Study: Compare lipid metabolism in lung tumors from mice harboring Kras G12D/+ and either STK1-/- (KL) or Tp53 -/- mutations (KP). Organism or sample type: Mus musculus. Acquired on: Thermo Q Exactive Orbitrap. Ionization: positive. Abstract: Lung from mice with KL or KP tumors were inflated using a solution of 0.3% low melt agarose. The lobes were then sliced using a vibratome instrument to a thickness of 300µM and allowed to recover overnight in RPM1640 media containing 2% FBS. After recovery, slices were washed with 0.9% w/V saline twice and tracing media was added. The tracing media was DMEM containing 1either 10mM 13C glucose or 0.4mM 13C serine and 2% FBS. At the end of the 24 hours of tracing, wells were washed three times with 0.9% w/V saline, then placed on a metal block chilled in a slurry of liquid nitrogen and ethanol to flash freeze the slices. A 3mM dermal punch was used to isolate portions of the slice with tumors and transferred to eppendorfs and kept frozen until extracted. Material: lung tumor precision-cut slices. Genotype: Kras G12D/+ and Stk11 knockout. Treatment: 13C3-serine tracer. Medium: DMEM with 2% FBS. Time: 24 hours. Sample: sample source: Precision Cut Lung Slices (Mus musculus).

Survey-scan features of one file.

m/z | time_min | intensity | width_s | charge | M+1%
926.745 | 15.23 | 1.3e6 | 18 | - | -
598.577 | 15.23 | 1.2e6 | 7 | 1 | 46
1041.774 | 15.23 | 1.0e6 | 9 | - | -
581.551 | 15.23 | 7.5e5 | 6 | 1 | 48
901.796 | 15.24 | 3.8e6 | 16 | - | -
694.598 | 15.24 | 1.6e6 | 8 | - | -
922.698 | 15.24 | 1.2e6 | 12 | - | -
838.701 | 15.24 | 6.7e5 | 6 | - | -
641.587 | 15.24 | 6.3e5 | 5 | - | -
659.597 | 15.25 | 3.0e6 | 6 | 1 | 47
910.852 | 15.25 | 1.1e6 | 21 | - | -
920.311 | 15.25 | 8.5e5 | 5 | 1 | 82
903.742 | 15.25 | 5.9e6 | 18 | - | -
860.806 | 15.25 | 1.2e6 | 19 | 1 | 68
908.733 | 15.25 | 8.8e5 | 8 | 1 | 64
674.608 | 15.26 | 2.4e6 | 7 | 1 | 46
779.747 | 15.26 | 2.4e6 | 25 | - | -
872.735 | 15.26 | 1.7e6 | 7 | 1 | 60
906.776 | 15.26 | 1.5e6 | 14 | - | -
920.719 | 15.26 | 9.4e5 | 13 | - | -
856.739 | 15.26 | 8.1e5 | 20 | - | -
677.628 | 15.26 | 7.7e5 | 6 | - | -
982.881 | 15.27 | 4.9e6 | 26 | - | -
837.698 | 15.27 | 1.0e6 | 7 | - | -
866.781 | 15.27 | 9.5e5 | 14 | 1 | 58
695.602 | 15.27 | 8.5e5 | 7 | - | -
937.668 | 15.27 | 6.1e5 | 9 | 1 | 69
904.745 | 15.28 | 4.0e6 | 15 | - | -
957.859 | 15.28 | 3.1e6 | 30 | - | -
921.695 | 15.29 | 2.0e6 | 12 | - | -
847.679 | 15.29 | 1.8e6 | 23 | 1 | 59
981.862 | 15.29 | 1.7e6 | 29 | - | -
986.891 | 15.29 | 1.4e6 | 22 | 1 | 66
919.716 | 15.29 | 1.4e6 | 14 | - | -
907.781 | 15.29 | 9.9e5 | 15 | - | -
1022.818 | 15.29 | 8.2e5 | 15 | - | -
940.808 | 15.29 | 8.0e5 | 8 | - | -
954.783 | 15.29 | 6.9e5 | 14 | - | -
902.798 | 15.30 | 8.0e5 | 16 | - | -
952.777 | 15.31 | 2.6e6 | 13 | - | -
955.852 | 15.32 | 3.5e6 | 28 | - | -
984.886 | 15.32 | 1.5e6 | 20 | - | -
810.755 | 15.32 | 1.4e6 | 18 | 1 | 64
905.748 | 15.32 | 1.3e6 | 13 | - | -
780.750 | 15.32 | 9.4e5 | 23 | - | -
928.795 | 15.32 | 8.8e5 | 12 | - | -
871.679 | 15.32 | 7.2e5 | 13 | - | -
1057.899 | 15.32 | 6.0e5 | 28 | - | -
647.559 | 15.32 | 1.8e6 | 7 | 1 | 40
959.866 | 15.32 | 1.1e6 | 23 | - | -
985.890 | 15.33 | 2.4e6 | 35 | - | -
647.459 | 15.33 | 1.1e6 | 7 | 1 | 48
882.719 | 15.33 | 6.6e5 | 8 | - | -
890.765 | 15.33 | 6.4e5 | 16 | - | -
699.678 | 15.34 | 3.9e6 | 14 | 1 | 53
1004.864 | 15.34 | 1.4e6 | 33 | 1 | 67
808.703 | 15.34 | 1.0e6 | 8 | 1 | 64
910.751 | 15.34 | 9.6e5 | 13 | 1 | 45
954.849 | 15.36 | 5.2e6 | 28 | - | -
778.744 | 15.36 | 4.1e6 | 22 | - | -
953.779 | 15.36 | 1.8e6 | 13 | - | -
934.822 | 15.36 | 1.5e6 | 20 | 1 | 61
748.697 | 15.36 | 1.4e6 | 25 | 1 | 49
860.734 | 15.36 | 8.5e5 | 5 | - | -
947.710 | 15.37 | 1.7e6 | 12 | 1 | 70
790.694 | 15.37 | 1.6e6 | 10 | 1 | 58
786.415 | 15.37 | 1.4e6 | 6 | 1 | 37
1007.875 | 15.37 | 1.1e6 | 29 | - | -
889.763 | 15.37 | 1.1e6 | 16 | - | -
885.810 | 15.38 | 6.4e6 | 25 | 1 | 33
902.746 | 15.38 | 3.1e6 | 18 | - | -
913.802 | 15.38 | 7.5e5 | 20 | - | -
620.577 | 15.38 | 6.3e5 | 6 | 1 | 57
704.633 | 15.39 | 5.9e5 | 13 | - | -
958.860 | 15.39 | 1.8e6 | 29 | - | -
609.583 | 15.39 | 1.3e6 | 7 | - | -
909.789 | 15.39 | 1.0e6 | 20 | - | -
540.504 | 15.39 | 6.2e5 | 10 | - | -
605.548 | 15.40 | 3.0e6 | 7 | 1 | 40
978.849 | 15.40 | 1.6e6 | 30 | - | -
960.803 | 15.40 | 8.1e5 | 19 | - | -
971.710 | 15.41 | 6.1e5 | 27 | - | -
784.733 | 15.42 | 1.2e6 | 10 | - | -
624.593 | 15.42 | 9.7e5 | 8 | - | -
628.539 | 15.42 | 6.1e5 | 25 | - | -
906.839 | 15.43 | 3.8e6 | 34 | - | -
979.852 | 15.43 | 1.1e6 | 30 | - | -
646.650 | 15.43 | 9.6e5 | 5 | 1 | 54
874.718 | 15.44 | 1.4e6 | 12 | - | -
664.660 | 15.44 | 1.2e6 | 6 | 1 | 54
659.597 | 15.45 | 2.9e6 | 7 | 1 | 47
641.587 | 15.45 | 7.2e5 | 6 | - | -
858.719 | 15.46 | 1.9e6 | 7 | 1 | 46
681.579 | 15.46 | 1.1e6 | 6 | 1 | 36
674.642 | 15.47 | 4.6e6 | 7 | - | -
698.608 | 15.47 | 6.7e5 | 5 | - | -
1328.302 | 15.48 | 1.4e6 | 5 | 1 | 98
839.654 | 15.48 | 9.1e5 | 15 | - | -
1305.317 | 15.48 | 8.9e5 | 6 | - | -
713.715 | 15.48 | 7.4e5 | 7 | 1 | 60
1560.423 | 15.48 | 6.8e5 | 8 | 1 | 58
1306.320 | 15.49 | 1.9e6 | 5 | 1 | 120
1509.403 | 15.49 | 1.5e6 | 6 | 1 | 69
1485.403 | 15.49 | 6.1e5 | 6 | 1 | 108
675.645 | 15.50 | 3.7e6 | 7 | - | -
1531.386 | 15.50 | 1.3e6 | 8 | 1 | 68
669.622 | 15.50 | 8.9e5 | 10 | - | -
851.714 | 15.50 | 6.8e5 | 10 | - | -
636.656 | 15.51 | 4.7e6 | 8 | 1 | 42
1507.390 | 15.51 | 9.2e5 | 7 | 1 | 122
1559.418 | 15.51 | 8.3e5 | 6 | - | -
712.588 | 15.51 | 6.4e5 | 6 | 1 | 54
823.679 | 15.52 | 3.5e6 | 24 | - | -
878.759 | 15.52 | 1.8e6 | 19 | 1 | 63
573.488 | 15.52 | 8.2e5 | 10 | - | -
914.672 | 15.52 | 7.9e5 | 15 | - | -
1443.006 | 15.52 | 7.6e5 | 12 | 1 | 105
521.457 | 15.52 | 6.0e5 | 26 | - | -
756.614 | 15.52 | 2.2e6 | 6 | 1 | 51
668.618 | 15.52 | 1.8e6 | 10 | - | -
704.582 | 15.52 | 1.1e6 | 6 | 1 | 48
633.582 | 15.52 | 1.1e6 | 12 | 1 | 54
846.752 | 15.52 | 1.1e6 | 8 | - | -
847.755 | 15.52 | 9.9e5 | 9 | - | -
1529.376 | 15.52 | 8.7e5 | 7 | 1 | 100
1425.981 | 15.52 | 5.9e5 | 10 | 1 | 88
828.744 | 15.53 | 3.4e6 | 18 | 1 | 69
946.727 | 15.53 | 1.2e6 | 12 | - | -
696.686 | 15.53 | 7.9e5 | 7 | 1 | 40
896.753 | 15.54 | 3.7e6 | 14 | - | -
850.714 | 15.54 | 6.5e5 | 10 | - | -
648.630 | 15.55 | 9.3e5 | 6 | - | -
897.694 | 15.56 | 4.9e6 | 15 | 1 | 54
780.708 | 15.56 | 3.2e6 | 22 | 1 | 50
911.789 | 15.56 | 2.9e6 | 27 | 1 | 53
824.682 | 15.56 | 2.2e6 | 21 | - | -
913.668 | 15.56 | 1.5e6 | 15 | - | -
880.761 | 15.56 | 1.4e6 | 16 | - | -
697.589 | 15.56 | 1.3e6 | 17 | 1 | 68
947.730 | 15.56 | 8.4e5 | 10 | - | -
830.751 | 15.56 | 6.6e5 | 14 | - | -
901.709 | 15.56 | 6.1e5 | 11 | - | -
897.756 | 15.57 | 2.0e6 | 13 | - | -
951.811 | 15.57 | 1.6e6 | 18 | - | -
953.757 | 15.58 | 1.8e6 | 25 | - | -
680.682 | 15.59 | 4.8e6 | 6 | 1 | 44
678.676 | 15.59 | 2.7e6 | 6 | - | -
821.733 | 15.59 | 2.5e6 | 25 | - | -
845.749 | 15.59 | 1.1e6 | 10 | - | -
908.735 | 15.59 | 9.2e5 | 6 | 1 | 67
679.679 | 15.59 | 2.4e6 | 6 | - | -
592.575 | 15.59 | 7.7e5 | 7 | - | -
626.608 | 15.60 | 2.4e6 | 8 | - | -
910.786 | 15.61 | 5.4e6 | 22 | - | -
609.582 | 15.62 | 1.8e6 | 8 | 1 | 35
591.571 | 15.62 | 1.7e6 | 7 | - | -
978.760 | 15.62 | 1.1e6 | 15 | - | -
902.780 | 15.63 | 3.3e6 | 18 | - | -
627.612 | 15.63 | 1.1e6 | 8 | - | -
952.759 | 15.63 | 8.1e5 | 17 | - | -
944.827 | 15.63 | 6.8e5 | 18 | - | -
893.700 | 15.64 | 5.7e6 | 20 | - | -
876.782 | 15.64 | 4.2e6 | 18 | - | -
944.719 | 15.64 | 1.7e6 | 24 | - | -
747.606 | 15.64 | 7.8e5 | 21 | 1 | 52
646.650 | 15.65 | 5.9e6 | 7 | 1 | 54
954.759 | 15.65 | 1.2e6 | 18 | - | -
965.811 | 15.65 | 7.2e5 | 20 | - | -
802.701 | 15.65 | 6.7e5 | 9 | - | -
728.634 | 15.66 | 1.2e6 | 5 | 1 | 61
1001.757 | 15.66 | 9.8e5 | 19 | 1 | 80
927.812 | 15.66 | 6.2e5 | 6 | - | -
744.657 | 15.66 | 1.5e6 | 16 | - | -
801.698 | 15.66 | 8.1e5 | 17 | - | -
932.846 | 15.67 | 4.0e6 | 27 | - | -
916.796 | 15.67 | 1.1e6 | 5 | - | -
1734.470 | 15.67 | 9.0e5 | 11 | 1 | 41
950.745 | 15.67 | 8.3e5 | 7 | 1 | 57
888.836 | 15.67 | 7.5e5 | 6 | - | -
977.758 | 15.68 | 1.6e6 | 24 | - | -
904.774 | 15.68 | 1.5e6 | 17 | 1 | 75
622.650 | 15.68 | 1.3e6 | 6 | 1 | 40
924.716 | 15.68 | 1.1e6 | 9 | 1 | 44
855.745 | 15.69 | 1.0e6 | 15 | - | -
945.831 | 15.69 | 5.9e5 | 15 | - | -
856.746 | 15.70 | 9.3e5 | 18 | - | -
907.779 | 15.70 | 6.7e5 | 18 | - | -
894.704 | 15.71 | 3.5e6 | 20 | - | -
732.614 | 15.71 | 1.6e6 | 8 | 1 | 53
1019.779 | 15.71 | 6.3e5 | 10 | - | -
1017.774 | 15.72 | 5.2e6 | 12 | - | -
700.624 | 15.72 | 2.4e6 | 7 | 1 | 51
1732.463 | 15.72 | 1.2e6 | 11 | - | -
1021.726 | 15.73 | 7.6e5 | 9 | 1 | 75
769.653 | 15.73 | 7.5e5 | 6 | - | -
880.736 | 15.73 | 2.0e6 | 18 | 1 | 48
1727.509 | 15.73 | 9.8e5 | 13 | 1 | 112
1016.771 | 15.74 | 6.5e6 | 13 | - | -
1018.777 | 15.74 | 2.0e6 | 12 | - | -
903.784 | 15.74 | 2.0e6 | 18 | - | -
812.735 | 15.74 | 9.0e5 | 12 | - | -
695.638 | 15.74 | 8.9e5 | 10 | 1 | 36
876.730 | 15.74 | 6.4e5 | 15 | - | -
914.793 | 15.75 | 2.1e6 | 19 | 1 | 78
768.649 | 15.75 | 1.1e6 | 8 | - | -
1733.466 | 15.75 | 1.1e6 | 14 | - | -
600.507 | 15.75 | 1.1e6 | 18 | - | -
895.707 | 15.75 | 1.1e6 | 21 | - | -
794.715 | 15.75 | 1.0e6 | 12 | - | -
930.839 | 15.76 | 5.2e6 | 25 | - | -
799.681 | 15.76 | 1.2e6 | 6 | 1 | 58
835.723 | 15.76 | 1.1e6 | 7 | - | -
964.808 | 15.76 | 9.7e5 | 17 | - | -
1783.482 | 15.76 | 7.9e5 | 14 | - | -
934.853 | 15.76 | 7.5e5 | 7 | - | -
945.722 | 15.76 | 7.5e5 | 11 | - | -
602.623 | 15.77 | 7.1e5 | 5 | - | -
953.798 | 15.78 | 9.3e5 | 16 | - | -
862.750 | 15.79 | 1.9e6 | 16 | 1 | 68
814.672 | 15.79 | 9.7e5 | 6 | - | -
944.758 | 15.80 | 7.1e6 | 21 | - | -
931.842 | 15.80 | 6.5e6 | 28 | - | -
751.716 | 15.80 | 5.1e6 | 26 | - | -
947.709 | 15.80 | 1.8e6 | 24 | - | -
834.719 | 15.80 | 1.6e6 | 8 | - | -
847.679 | 15.80 | 1.5e6 | 9 | - | -
898.728 | 15.80 | 1.5e6 | 11 | 1 | 56
1451.997 | 15.80 | 1.3e6 | 7 | 1 | 90
933.788 | 15.80 | 1.2e6 | 23 | - | -
884.735 | 15.80 | 9.1e5 | 10 | 1 | 58
756.671 | 15.80 | 5.9e5 | 16 | - | -
1469.023 | 15.80 | 1.9e6 | 7 | 1 | 77
933.849 | 15.80 | 1.7e6 | 25 | - | -
842.689 | 15.80 | 1.5e6 | 5 | 1 | 43
726.640 | 15.80 | 6.3e5 | 6 | - | -
815.675 | 15.81 | 9.2e5 | 6 | - | -
828.715 | 15.81 | 7.2e5 | 18 | - | -
1709.467 | 15.82 | 9.2e5 | 16 | 1 | 88
1473.978 | 15.82 | 8.4e5 | 9 | 1 | 75
718.634 | 15.82 | 8.0e5 | 6 | 1 | 39
949.714 | 15.82 | 7.3e5 | 19 | - | -
708.614 | 15.83 | 4.6e6 | 7 | 1 | 48
943.717 | 15.83 | 2.9e6 | 24 | - | -
601.520 | 15.83 | 1.1e6 | 12 | 1 | 43
827.713 | 15.84 | 1.4e6 | 13 | - | -
952.795 | 15.84 | 1.1e6 | 23 | - | -
934.789 | 15.84 | 9.7e5 | 23 | - | -
752.719 | 15.85 | 2.1e6 | 27 | 1 | 39
813.699 | 15.85 | 1.4e6 | 6 | 1 | 49
1703.508 | 15.86 | 1.0e6 | 15 | 1 | 127
755.668 | 15.86 | 1.0e6 | 19 | - | -
936.765 | 15.87 | 2.7e6 | 17 | 1 | 61
714.603 | 15.87 | 1.5e6 | 6 | 1 | 49
578.523 | 15.87 | 9.0e5 | 21 | - | -
652.624 | 15.87 | 6.3e5 | 6 | - | -
853.691 | 15.87 | 6.2e5 | 6 | - | -
825.660 | 15.87 | 1.5e6 | 10 | - | -
680.634 | 15.87 | 1.2e6 | 14 | - | -
670.598 | 15.87 | 1.0e6 | 8 | 1 | 52
810.719 | 15.87 | 9.7e5 | 10 | 1 | 68
780.744 | 15.88 | 7.5e5 | 19 | - | -
945.759 | 15.89 | 3.2e6 | 19 | - | -
887.824 | 15.89 | 1.5e6 | 18 | - | -
860.734 | 15.91 | 2.0e6 | 10 | 1 | 56
824.655 | 15.91 | 1.8e6 | 8 | - | -
676.624 | 15.91 | 8.1e5 | 7 | 1 | 50
1708.463 | 15.91 | 8.1e5 | 12 | - | -
890.835 | 15.91 | 6.0e5 | 19 | - | -
880.752 | 15.92 | 1.3e6 | 8 | 1 | 30
883.700 | 15.92 | 1.1e6 | 9 | 1 | 75
861.718 | 15.92 | 8.3e5 | 10 | 1 | 70
839.818 | 15.92 | 6.5e5 | 21 | - | -
960.765 | 15.93 | 2.1e6 | 8 | - | -
886.750 | 15.93 | 1.8e6 | 13 | 1 | 61
899.710 | 15.93 | 1.2e6 | 13 | 1 | 68
758.629 | 15.93 | 9.5e5 | 8 | 1 | 77
802.700 | 15.93 | 5.9e5 | 6 | - | -
886.821 | 15.94 | 2.3e6 | 19 | - | -
744.650 | 15.94 | 1.0e6 | 8 | - | -
681.637 | 15.94 | 7.0e5 | 16 | - | -
837.811 | 15.95 | 1.7e6 | 35 | - | -
889.831 | 15.95 | 1.1e6 | 19 | - | -
804.744 | 15.96 | 1.0e6 | 20 | - | -
801.697 | 15.96 | 9.7e5 | 6 | - | -
889.797 | 15.96 | 7.4e5 | 14 | - | -
886.786 | 15.97 | 5.7e6 | 26 | 1 | 62
961.768 | 15.97 | 1.6e6 | 10 | - | -
859.714 | 15.97 | 1.3e6 | 16 | - | -
935.882 | 15.97 | 7.4e5 | 8 | - | -
839.676 | 15.97 | 5.8e5 | 11 | - | -
836.808 | 15.98 | 3.2e6 | 31 | - | -
825.699 | 15.98 | 1.1e6 | 6 | - | -
509.493 | 15.98 | 1.0e6 | 14 | - | -
860.769 | 15.99 | 1.4e6 | 21 | - | -
901.709 | 15.99 | 6.9e5 | 6 | 1 | 54
948.713 | 16.00 | 1.2e6 | 20 | - | -
857.740 | 16.00 | 9.1e5 | 21 | - | -
838.752 | 16.00 | 8.3e5 | 12 | - | -
623.503 | 16.00 | 7.6e5 | 23 | 1 | 40
805.748 | 16.00 | 6.4e5 | 19 | - | -
897.757 | 16.00 | 5.4e6 | 14 | 1 | 24
720.650 | 16.00 | 3.2e6 | 9 | 1 | 51
685.613 | 16.00 | 9.8e5 | 9 | - | -
934.880 | 16.00 | 8.9e5 | 32 | - | -
851.713 | 16.00 | 6.7e5 | 15 | - | -
926.745 | 16.00 | 6.4e5 | 16 | - | -
1687.472 | 16.01 | 1.1e6 | 11 | - | -
563.540 | 16.01 | 8.5e5 | 28 | - | -
966.755 | 16.01 | 8.4e5 | 11 | 1 | 70
860.715 | 16.01 | 6.3e5 | 8 | - | -
852.782 | 16.02 | 6.1e6 | 18 | - | -
876.800 | 16.02 | 8.7e5 | 7 | - | -
839.713 | 16.02 | 8.2e5 | 7 | - | -
856.736 | 16.03 | 2.1e6 | 23 | - | -
875.753 | 16.04 | 1.1e6 | 6 | 1 | 48
857.767 | 16.04 | 6.2e5 | 12 | - | -
1685.465 | 16.05 | 4.1e6 | 15 | - | -
1682.517 | 16.05 | 1.6e6 | 14 | - | -
734.629 | 16.05 | 7.5e5 | 14 | - | -
551.503 | 16.06 | 6.5e6 | 37 | 1 | 36
878.779 | 16.06 | 5.6e6 | 19 | - | -
891.796 | 16.06 | 2.2e6 | 18 | 1 | 59
888.791 | 16.06 | 1.5e6 | 18 | - | -
799.681 | 16.06 | 9.5e5 | 7 | 1 | 60
861.772 | 16.06 | 9.3e5 | 16 | - | -
518.369 | 16.06 | 8.7e5 | 51 | - | -
1704.432 | 16.06 | 7.2e5 | 9 | - | -
873.694 | 16.07 | 4.3e6 | 14 | 1 | 60
834.719 | 16.07 | 2.5e6 | 9 | 1 | 65
668.682 | 16.07 | 1.9e6 | 7 | - | -
666.676 | 16.07 | 1.8e6 | 8 | - | -
920.828 | 16.07 | 1.2e6 | 14 | 1 | 57
889.668 | 16.07 | 1.1e6 | 12 | 1 | 65
716.618 | 16.07 | 1.0e6 | 14 | 1 | 63
863.788 | 16.07 | 9.3e5 | 13 | - | -
696.613 | 16.07 | 9.2e5 | 8 | - | -
908.792 | 16.07 | 6.0e5 | 10 | - | -
840.717 | 16.07 | 5.9e5 | 8 | - | -
1679.507 | 16.08 | 5.4e6 | 14 | 1 | 119
1684.463 | 16.08 | 4.3e6 | 13 | - | -
890.792 | 16.08 | 3.6e6 | 19 | - | -
1686.469 | 16.08 | 3.1e6 | 13 | - | -
879.783 | 16.08 | 3.1e6 | 20 | 1 | 23
912.766 | 16.08 | 2.3e6 | 56 | - | -
667.679 | 16.08 | 1.3e6 | 7 | - | -
947.773 | 16.08 | 1.3e6 | 14 | - | -
910.749 | 16.08 | 1.0e6 | 18 | - | -
902.746 | 16.08 | 9.0e5 | 13 | - | -
1683.520 | 16.08 | 6.8e5 | 15 | - | -
669.686 | 16.09 | 1.0e6 | 7 | - | -
728.634 | 16.10 | 1.3e6 | 6 | 1 | 63
553.510 | 16.10 | 5.8e5 | 14 | - | -
699.595 | 16.11 | 2.6e6 | 8 | - | -
749.547 | 16.12 | 6.2e5 | 7 | 1 | 47
744.592 | 16.14 | 6.0e6 | 6 | 1 | 55
727.566 | 16.14 | 4.4e6 | 7 | 1 | 56
927.810 | 16.14 | 1.5e6 | 16 | - | -
700.599 | 16.14 | 1.2e6 | 7 | 1 | 29
875.700 | 16.14 | 7.6e5 | 13 | - | -
830.724 | 16.14 | 3.1e6 | 13 | 1 | 48
810.755 | 16.14 | 2.0e6 | 15 | 1 | 55
933.732 | 16.14 | 1.1e6 | 16 | 1 | 57
1032.896 | 16.14 | 8.0e5 | 32 | - | -
986.780 | 16.14 | 5.9e5 | 10 | - | -
911.753 | 16.15 | 7.6e5 | 16 | - | -
994.330 | 16.15 | 7.3e5 | 5 | 1 | 87
838.814 | 16.15 | 6.5e5 | 23 | - | -
904.762 | 16.16 | 3.8e6 | 12 | 1 | 63
862.786 | 16.16 | 1.5e6 | 18 | - | -
872.707 | 16.16 | 6.3e5 | 13 | - | -
929.757 | 16.17 | 1.4e6 | 19 | 1 | 94
881.778 | 16.17 | 7.7e5 | 14 | - | -
937.890 | 16.17 | 7.3e5 | 31 | - | -
941.720 | 16.17 | 6.3e5 | 8 | - | -
836.735 | 16.19 | 2.8e6 | 10 | 1 | 58
931.784 | 16.19 | 8.9e5 | 12 | - | -
909.715 | 16.19 | 8.2e5 | 9 | 1 | 43
671.503 | 16.20 | 6.5e5 | 10 | - | -
982.749 | 16.20 | 5.9e5 | 7 | 1 | 62
812.734 | 16.21 | 7.6e5 | 7 | 1 | 59
930.781 | 16.21 | 3.0e6 | 16 | - | -
801.697 | 16.21 | 7.5e5 | 10 | 1 | 73
888.765 | 16.22 | 3.3e6 | 17 | 1 | 63
1042.786 | 16.22 | 9.0e5 | 14 | 1 | 82
926.744 | 16.22 | 6.3e5 | 10 | - | -
936.801 | 16.23 | 1.5e6 | 22 | 1 | 79
660.665 | 16.25 | 5.6e6 | 7 | 1 | 52
911.789 | 16.25 | 1.7e6 | 19 | - | -
909.789 | 16.25 | 7.9e5 | 18 | - | -
939.684 | 16.26 | 1.2e6 | 18 | 1 | 65
1013.699 | 16.26 | 8.2e5 | 12 | 1 | 86
700.658 | 16.26 | 7.8e5 | 7 | 1 | 40
997.726 | 16.27 | 3.9e6 | 13 | - | -
999.732 | 16.27 | 9.1e5 | 15 | - | -
622.649 | 16.28 | 1.7e6 | 7 | 1 | 50
860.735 | 16.28 | 1.6e6 | 10 | - | -
553.498 | 16.28 | 1.2e6 | 6 | 1 | 44
917.722 | 16.28 | 7.8e5 | 10 | - | -
924.713 | 16.28 | 3.2e6 | 21 | - | -
565.555 | 16.28 | 6.3e5 | 17 | 1 | 43
